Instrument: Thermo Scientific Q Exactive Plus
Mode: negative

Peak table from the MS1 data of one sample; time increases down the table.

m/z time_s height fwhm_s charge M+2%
515.1620 56 4.6e5 4 - -
188.0930 56 3.0e5 6 - -
194.0493 56 2.9e5 5 - -
304.0789 56 2.6e5 7 - -
215.1402 56 2.5e5 3 - -
230.0132 56 1.7e5 3 - -
262.1298 56 1.7e5 4 - -
391.1363 56 1.6e5 5 - -
247.0399 56 1.5e5 5 - -
206.0495 56 1.3e5 3 - -
417.1517 56 1.2e5 3 - -
125.0357 56 8.2e5 6 - -
99.0088 56 6.3e5 5 - -
122.0248 56 4.6e5 10 - -
211.0726 56 3.7e5 6 - -
359.1100 56 2.6e5 4 - -
138.0197 56 2.0e5 5 - -
302.0283 56 1.9e5 5 - -
408.1152 56 1.5e5 5 - -
157.0507 56 1.4e5 6 - -
145.0507 56 1.4e5 9 - -
174.9781 56 1.2e5 4 - -
288.1567 56 1.2e5 5 - -
190.9521 56 1.1e5 4 - -
679.2308 57 3.4e5 5 - -
216.0332 57 2.9e5 3 - -
273.0021 57 2.3e5 4 - -
273.9475 57 2.0e5 9 - -
257.0282 57 2.0e5 4 - -
218.9970 57 1.5e5 9 - -
200.9809 57 1.1e5 5 - -
182.9912 57 9.4e4 4 - -
331.0972 58 7.7e5 9 - -
173.0820 58 4.1e5 6 - -
472.1582 58 2.5e5 7 - -
184.0619 58 1.5e5 5 - -
191.0022 58 8.6e4 4 - -
261.0077 59 1.6e5 10 - -
153.0320 59 1.3e5 6 - -
319.0604 59 1.0e5 4 - -
